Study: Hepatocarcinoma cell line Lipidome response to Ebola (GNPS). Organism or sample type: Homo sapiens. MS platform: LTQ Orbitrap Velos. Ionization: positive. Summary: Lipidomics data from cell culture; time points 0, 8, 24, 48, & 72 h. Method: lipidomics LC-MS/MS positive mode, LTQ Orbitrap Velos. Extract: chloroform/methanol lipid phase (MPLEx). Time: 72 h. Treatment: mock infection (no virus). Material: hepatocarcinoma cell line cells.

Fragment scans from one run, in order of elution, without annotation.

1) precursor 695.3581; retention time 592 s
677.666 100
565.388 63
635.647 45
621.524 40
607.589 30
676.699 25
637.622 23
493.440 20
597.593 18
465.360 18
537.290 17
678.547 17
659.377 17
451.255 17

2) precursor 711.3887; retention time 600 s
369.182 100
447.169 31
653.337 11
621.312 6
597.269 3
123.042 3
237.108 2

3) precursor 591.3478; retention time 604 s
573.431 100
574.412 48
531.226 24
461.335 23
533.316 22
572.442 12
555.589 11
503.393 9
517.380 9
556.397 9
529.516 7
547.285 7
582.303 6
501.666 6

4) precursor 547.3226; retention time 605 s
529.459 100
530.395 40
487.249 22
417.195 22
311.311 16
489.348 15
528.571 15
512.322 15
511.328 11
501.422 9
485.412 9
237.259 9
459.282 7
470.501 7

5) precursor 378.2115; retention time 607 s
360.276 100
99.048 84
361.206 60
113.055 45
115.047 42
157.094 40
101.104 37
248.195 33
141.140 33
318.162 26
111.115 24
123.034 20
109.006 15
169.155 15

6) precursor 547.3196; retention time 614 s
529.419 100
530.324 51
487.268 19
417.332 17
528.477 15
311.343 11
459.240 10
511.452 9
489.379 8
512.418 8
501.392 7
389.282 7
473.400 7
538.589 6

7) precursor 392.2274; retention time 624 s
374.339 100
375.192 87
149.015 25
373.298 24
113.078 21
357.294 20
280.198 17
150.040 17
99.031 17
157.154 17
262.202 15
115.136 15
279.249 12
261.198 11

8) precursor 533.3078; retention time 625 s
515.478 100
524.846 45
475.297 28
473.373 26
516.452 25
403.368 16
445.371 16
514.557 16
498.463 14
497.397 11
487.482 11
471.426 10
329.409 9
421.384 8

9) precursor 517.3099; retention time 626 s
499.399 100
500.343 31
459.310 27
457.297 26
387.236 23
481.426 19
429.280 13
255.149 12
311.210 12
269.201 10
482.451 10
443.342 9
181.222 9
417.241 9

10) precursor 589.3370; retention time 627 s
571.476 100
459.323 32
531.325 31
572.545 31
529.246 24
570.672 20
553.344 17
501.289 17
554.637 15
527.544 15
513.329 14
515.399 13
495.319 11
255.207 10

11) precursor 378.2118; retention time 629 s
360.301 100
115.091 97
361.306 97
99.071 74
157.158 66
248.277 62
97.080 62
113.137 53
101.104 39
123.150 34
141.174 33
171.150 28
342.320 25
318.304 21

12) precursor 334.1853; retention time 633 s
317.237 100
316.199 74
115.128 32
113.114 29
101.105 29
97.075 24
109.078 23
171.196 22
274.311 22
169.188 20
167.219 20
299.267 20
149.152 19
157.168 17

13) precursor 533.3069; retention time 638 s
515.452 100
524.796 44
514.652 33
516.286 31
475.303 29
403.235 29
473.317 26
497.345 22
489.230 16
487.452 14
445.491 13
343.414 12
459.301 12
498.295 11

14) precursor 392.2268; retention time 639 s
374.298 100
375.238 78
149.102 51
357.279 34
280.232 31
157.074 26
99.076 25
150.082 24
332.224 20
373.408 19
111.076 17
97.087 16
279.347 16
356.207 14

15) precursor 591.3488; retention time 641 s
573.513 100
574.452 45
531.309 27
572.851 19
461.289 18
555.407 12
503.248 11
533.531 10
545.521 8
556.409 8
532.858 8
535.334 7
403.252 6
517.359 6

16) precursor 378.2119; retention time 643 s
360.338 100
361.265 59
99.064 58
115.056 49
141.151 38
113.061 36
97.073 35
248.154 35
157.080 30
359.407 20
123.138 18
111.058 17
318.146 17
101.098 15

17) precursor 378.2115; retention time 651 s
360.208 100
361.224 70
248.135 61
99.135 53
115.033 50
123.121 45
97.031 43
113.082 40
141.132 36
157.084 32
101.121 21
359.300 14
137.097 14
350.257 14

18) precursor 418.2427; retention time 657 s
123.117 100
109.101 77
331.296 72
123.081 56
137.097 41
113.060 40
401.298 37
363.148 37
415.037 33
107.085 33
410.300 31
179.069 30
401.261 29
369.260 28

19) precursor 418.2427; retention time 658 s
401.371 100
402.304 29
363.256 27
359.240 13
331.233 10
373.339 9
375.365 9
361.271 9
345.258 7
127.154 7
391.319 6
384.348 6
341.207 6
321.042 6

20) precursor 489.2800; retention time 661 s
471.393 100
480.780 52
472.280 47
401.272 31
470.731 27
359.258 24
429.282 23
431.238 22
415.172 17
454.317 16
453.494 14
377.153 12
443.292 11
317.302 10

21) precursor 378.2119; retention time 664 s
360.160 100
361.164 67
99.039 62
115.069 42
113.035 32
157.012 29
123.121 28
248.064 27
101.134 21
318.216 17
141.056 17
342.077 16
343.302 15
111.067 14

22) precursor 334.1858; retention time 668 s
317.216 100
316.310 28
101.105 21
299.185 15
97.014 15
115.104 13
274.248 12
171.199 12
169.121 11
99.115 10
157.147 9
149.068 8
167.152 7
204.210 6

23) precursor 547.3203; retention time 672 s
529.490 100
530.375 42
487.218 30
311.245 24
417.298 24
528.786 21
459.335 16
489.329 14
511.436 10
473.149 9
512.413 9
503.497 8
485.470 8
403.288 7

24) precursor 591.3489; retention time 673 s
573.424 100
574.423 42
531.250 27
461.297 22
533.232 21
503.388 15
572.400 11
517.361 10
545.365 9
555.414 9
547.389 8
556.342 8
401.224 6
491.142 6

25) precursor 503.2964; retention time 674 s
485.340 100
486.313 61
443.193 32
415.130 24
281.149 18
445.370 17
484.668 16
264.315 15
468.305 14
467.249 14
373.252 14
285.987 11
265.272 11
255.107 11

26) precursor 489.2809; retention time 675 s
471.380 100
480.879 58
401.172 49
472.359 38
415.113 37
429.365 20
470.732 19
377.130 18
317.052 17
453.445 16
433.418 14
359.302 13
454.422 12
443.467 11

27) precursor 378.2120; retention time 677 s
360.354 100
99.070 80
115.106 76
361.249 75
123.071 64
113.066 58
248.100 56
97.091 54
157.082 46
101.080 41
231.124 39
141.089 35
95.118 31
318.248 30

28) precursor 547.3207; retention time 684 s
529.415 100
530.399 55
417.302 25
487.305 25
311.332 19
489.380 12
511.398 12
512.377 11
459.378 10
528.363 9
503.540 8
501.381 8
447.425 7
237.228 6

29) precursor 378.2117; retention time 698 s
360.293 100
361.261 50
97.052 47
115.120 45
157.107 37
248.177 31
113.087 30
123.088 22
141.124 19
318.009 18
101.139 17
111.084 15
343.305 15
131.055 12

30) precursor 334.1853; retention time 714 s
317.232 100
316.227 80
101.051 31
115.098 26
97.127 24
169.118 19
274.259 19
149.152 18
299.163 15
157.141 14
99.058 14
109.093 14
171.216 14
123.075 10

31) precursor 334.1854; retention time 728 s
317.176 100
316.230 84
97.114 25
115.139 25
171.097 23
113.084 21
299.206 21
123.043 21
167.219 20
101.085 18
169.167 15
111.150 11
288.225 10
109.081 9

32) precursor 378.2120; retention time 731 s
360.282 100
361.176 78
99.115 72
115.049 53
123.114 47
113.120 37
248.190 34
157.123 30
111.113 24
141.167 22
359.435 20
231.089 17
343.207 17
318.248 16

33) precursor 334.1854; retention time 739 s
317.199 100
316.201 77
169.151 31
113.151 27
99.094 18
115.143 17
167.209 16
111.114 15
171.213 15
299.252 11
276.286 10
225.043 10
257.216 10
131.154 10

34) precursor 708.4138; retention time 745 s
621.382 100
622.478 26
397.722 26
690.325 24
576.539 18
376.362 18
691.182 14
502.286 14
632.579 12
655.544 11
407.228 11
648.500 11
650.358 11
185.171 10

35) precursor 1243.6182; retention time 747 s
622.428 100
621.461 48
623.508 46
565.409 2

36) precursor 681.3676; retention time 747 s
622.371 100
621.335 34
663.374 17
639.392 17
551.540 7
523.265 4
377.293 4
262.256 4
186.118 4
625.353 4
437.142 4
323.123 3
307.264 3
477.383 3

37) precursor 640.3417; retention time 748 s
623.539 100
584.388 34
434.221 22
433.196 12
622.509 10
583.318 8
528.230 6
542.424 6
331.170 5
510.332 4
388.328 4
332.175 4
605.536 4
354.276 3

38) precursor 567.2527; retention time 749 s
567.253 100
378.095 53
511.193 39
377.092 38
510.191 18
223.053 15
280.119 12
455.129 11
454.124 10
224.056 10
216.145 9
279.115 9
379.099 8
281.122 7

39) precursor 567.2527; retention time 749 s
511.219 100
510.236 65
336.199 11
337.198 9
509.222 8
272.233 7
335.190 6
455.157 5
454.181 4
271.151 4
273.188 4
215.147 3
280.119 3
279.098 3

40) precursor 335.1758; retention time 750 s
279.129 100
243.267 54
271.285 48
223.119 19
215.238 15
277.203 12
317.268 11
213.212 8
305.232 6
281.188 6
205.125 4
159.179 3
299.261 3
293.295 3

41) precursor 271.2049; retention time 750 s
215.141 100
159.131 32
121.096 9
187.221 4
225.216 4
243.262 4
213.273 3
197.202 2
211.260 2

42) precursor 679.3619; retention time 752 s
184.189 100
662.513 21
619.324 19
621.776 11
661.704 9
549.216 9
491.448 8
377.266 6
508.592 6
185.173 5
561.227 4
395.184 4
622.475 4
489.450 4

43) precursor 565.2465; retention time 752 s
509.238 100
335.216 15
271.212 11
453.172 7
279.177 6
215.230 3
241.251 3

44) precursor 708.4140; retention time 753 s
621.309 100
690.686 60
689.528 35
650.381 31
388.163 25
648.643 22
184.126 22
363.389 20
315.199 19
593.534 18
465.725 18
578.493 17
645.515 17
403.162 17

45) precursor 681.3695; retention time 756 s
184.073 100
262.253 48
185.077 29
123.042 18
681.363 14
186.079 12
249.113 9
195.100 9
142.130 8
676.815 7
267.124 7
376.846 7
406.212 7
426.713 6

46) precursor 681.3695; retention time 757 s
663.408 100
551.320 96
622.373 69
500.554 67
184.080 58
621.343 49
664.475 46
593.342 45
607.277 42
673.092 33
493.359 33
623.388 30
491.287 28
421.287 27

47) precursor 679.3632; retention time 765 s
184.043 100
661.460 54
662.521 35
549.357 15
185.146 11
619.430 10
491.347 8
623.468 7
621.446 7
660.653 6
635.222 6
407.369 5
477.267 5
435.329 4

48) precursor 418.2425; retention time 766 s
123.081 100
307.110 91
123.042 82
401.304 80
149.025 68
99.043 61
418.240 59
97.065 58
109.100 56
168.005 55
399.240 51
109.066 50
111.094 49
293.914 48

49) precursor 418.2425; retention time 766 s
401.254 100
363.321 34
359.187 21
402.212 20
383.380 14
127.165 11
275.282 11
373.312 9
123.132 9
331.346 8
361.304 8
293.111 7
345.298 6
377.384 5

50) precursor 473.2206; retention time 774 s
473.221 100
361.192 84
417.159 71
417.255 33
361.096 19
147.021 19
165.031 15
117.010 11
229.002 10
305.034 6
210.992 6
305.131 5
147.117 4
387.149 4

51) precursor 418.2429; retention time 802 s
149.023 100
123.081 11
401.310 6
377.027 5
397.674 5
357.216 5
332.709 5
101.978 4
115.925 4

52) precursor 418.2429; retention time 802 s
275.106 100
127.108 82
401.345 42
293.163 33
363.268 14
402.283 12
261.227 11
113.109 10
289.130 9
149.135 7
383.404 7
361.261 7
331.332 7
359.415 6

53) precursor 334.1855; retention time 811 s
317.211 100
316.291 56
97.115 43
171.196 36
115.118 26
101.120 23
157.103 20
299.216 19
169.152 19
111.097 18
113.079 18
99.069 15
149.116 14
141.141 13

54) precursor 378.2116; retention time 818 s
360.297 100
361.204 78
99.036 71
115.112 55
141.135 53
248.208 52
157.159 45
113.108 45
111.152 43
95.095 21
108.995 20
343.270 18
318.106 17
171.104 15

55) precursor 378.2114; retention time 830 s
360.294 100
99.088 63
361.202 61
157.129 49
115.143 47
97.132 47
111.104 39
113.022 37
248.148 36
141.125 35
359.284 29
318.091 25
101.093 21
191.160 19

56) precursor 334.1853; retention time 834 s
317.181 100
316.261 76
149.195 50
101.056 44
169.104 38
171.073 30
113.102 29
109.140 23
299.232 22
204.206 21
141.170 20
157.089 18
274.249 17
167.205 16

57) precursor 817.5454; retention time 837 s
687.543 100
799.657 95
800.770 73
283.041 70
757.551 64
729.676 56
758.632 50
557.527 48
632.531 47
759.650 39
645.237 39
631.388 30
629.571 30
219.265 30

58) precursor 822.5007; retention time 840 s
586.380 100
604.341 47
766.562 36
368.161 26
386.128 17
763.642 16
804.579 11
382.184 9
325.192 6
588.427 5
765.574 5
270.205 4
548.222 4
601.479 3

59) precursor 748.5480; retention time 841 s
730.649 100
689.550 30
494.382 26
184.064 21
688.568 13
476.353 9
565.522 3
496.324 2

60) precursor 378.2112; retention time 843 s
360.157 100
361.217 63
115.099 52
99.131 34
248.286 23
141.182 22
123.056 19
157.121 18
101.084 18
113.125 18
231.145 16
318.202 14
343.238 13
159.128 12

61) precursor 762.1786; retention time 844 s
727.222 100
711.188 39
703.646 20
726.050 7
744.721 6
184.056 5
743.867 4
631.583 3
621.605 3
702.491 2

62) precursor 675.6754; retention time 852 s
184.073 100
185.077 33
186.078 14
338.341 3
253.144 2
123.042 2
634.233 2
321.093 2

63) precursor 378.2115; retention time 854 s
360.319 100
99.081 69
361.342 67
115.126 55
157.079 51
248.226 41
97.056 40
123.121 40
141.065 37
101.136 37
113.083 35
318.254 31
311.240 22
155.140 19

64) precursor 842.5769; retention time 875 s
485.274 100
824.726 88
463.262 55
486.301 44
825.623 40
702.608 36
657.693 33
782.770 27
766.554 24
184.060 21
612.557 21
783.545 20
823.688 20
487.321 18

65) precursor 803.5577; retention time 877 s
219.174 100
220.178 86
184.073 46
221.180 23
716.430 16
369.018 5
447.052 5
103.914 5
512.605 5
316.072 5
666.967 4
212.162 4
735.914 4
656.828 4

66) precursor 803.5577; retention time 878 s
219.198 100
220.139 75
786.552 42
785.780 23
221.131 17
730.489 8
784.785 7
203.059 6
729.740 5
204.089 4
562.342 3
561.291 3
673.477 2
617.054 2

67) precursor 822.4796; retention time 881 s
604.320 100
763.535 30
762.462 25
804.645 20
637.516 11
549.363 10
386.196 10
735.504 10
692.530 8
766.603 8
518.327 8
550.529 7
184.146 7
803.751 6

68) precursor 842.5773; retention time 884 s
824.669 100
667.878 68
486.375 48
546.458 40
566.506 34
643.619 33
782.531 32
459.498 31
298.339 28
309.263 27
784.542 24
485.464 22
175.015 22
241.203 21

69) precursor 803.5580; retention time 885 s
219.174 100
220.178 81
184.073 66
716.432 59
715.429 20
221.181 15
185.076 6
313.064 5
225.172 5
766.495 5
666.085 4
369.340 4
665.516 4
585.565 4

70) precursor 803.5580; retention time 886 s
219.176 100
220.184 75
786.627 45
785.836 18
221.203 18
715.560 15
730.486 11
716.584 11
784.865 7
203.183 5
729.521 5
204.208 4
561.141 3
673.575 3

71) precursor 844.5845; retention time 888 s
826.823 100
784.985 54
222.049 50
724.675 46
757.661 41
809.477 36
785.791 31
743.602 30
645.619 29
826.156 28
590.270 27
562.257 24
573.967 22
827.872 21

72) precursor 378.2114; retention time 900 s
360.310 100
99.049 60
361.235 59
113.084 55
157.092 43
123.057 37
141.097 30
248.210 30
97.124 26
343.282 17
320.307 17
318.239 16
109.130 15
95.099 14

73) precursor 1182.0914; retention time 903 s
1165.057 100
701.054 34
673.143 33
573.225 27
601.138 15
1007.978 11
1094.710 11
1018.339 10
719.090 10
879.568 9
607.347 8
925.654 8
691.239 6
1123.536 6

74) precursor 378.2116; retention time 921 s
360.369 100
361.328 62
115.053 55
113.149 52
111.134 51
157.167 50
97.109 47
248.235 45
123.142 33
318.275 27
141.188 25
343.255 22
231.225 19
101.131 19

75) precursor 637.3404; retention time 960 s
431.191 100
375.116 43
637.340 42
581.280 21
367.214 12
353.181 6
385.210 5
311.112 5
337.189 4
417.178 4
281.114 4
449.126 3
319.067 3
297.075 2

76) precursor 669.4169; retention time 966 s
611.555 100
651.442 49
571.608 46
308.303 40
309.310 37
539.317 25
652.449 23
609.495 18
481.351 17
361.269 16
465.354 15
634.608 15
397.329 14
625.607 14

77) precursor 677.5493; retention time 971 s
184.073 100
185.077 29
186.078 14

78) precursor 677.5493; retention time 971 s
184.031 100
185.035 39
659.606 17
186.098 15

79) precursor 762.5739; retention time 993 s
184.073 100
577.510 12
621.484 6
335.257 5
337.275 3
95.085 3
99.044 3
175.150 3
114.896 3
748.417 3
334.384 2
518.021 2
212.037 2

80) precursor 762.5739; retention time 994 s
704.621 100
577.587 60
621.557 34
576.593 12
575.624 9
184.164 5
744.809 4
745.699 3
719.395 3

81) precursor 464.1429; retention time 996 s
361.026 100
343.015 94
431.088 30
149.045 20
342.018 16
359.028 15
341.018 15
360.030 11
151.041 11
223.065 6
287.713 4
94.116 4
273.025 4
273.042 4

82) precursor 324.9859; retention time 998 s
307.301 100
279.251 45
306.140 34
289.251 27
264.185 19
123.081 18
283.123 17
127.170 16
99.134 16
278.252 14
265.167 14
237.275 14
197.068 12
113.104 12

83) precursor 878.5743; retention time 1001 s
819.789 100
860.798 95
818.653 88
861.815 62
748.573 53
474.414 39
843.686 39
766.855 37
859.996 35
791.651 31
579.710 30
820.580 29
848.345 26
578.561 25

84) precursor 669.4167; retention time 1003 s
611.387 100
571.550 81
549.609 18
651.584 7
593.269 6
545.769 5
339.072 5
311.357 5
427.760 5
609.482 4
351.298 4
381.369 4
439.419 4
425.290 4

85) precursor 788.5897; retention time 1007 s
730.606 100
603.605 61
602.639 11
601.643 8

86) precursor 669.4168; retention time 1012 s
571.538 100
611.513 76
545.586 60
544.597 35
651.419 29
549.702 17
609.271 15
652.536 11
539.398 7
606.443 6
481.512 6
425.274 5
311.221 5
661.374 5

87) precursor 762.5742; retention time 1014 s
184.073 100
621.491 26
577.512 15
476.316 7
658.025 7
656.824 6
656.001 6
523.804 6
615.726 6
299.330 6
445.658 5
272.209 5
217.907 5
552.708 5

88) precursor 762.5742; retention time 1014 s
704.558 100
621.536 47
577.492 21
744.472 3
184.152 3
664.544 2

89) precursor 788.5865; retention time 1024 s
603.580 100
730.583 39
602.614 24
601.590 14
367.297 3

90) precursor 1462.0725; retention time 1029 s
731.679 100
730.692 70
732.651 43
745.697 14
744.684 10
746.710 7
914.777 5
1403.260 4
913.859 4
915.828 4

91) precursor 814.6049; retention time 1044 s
629.644 100
628.660 28
756.669 23
627.662 13
755.642 6
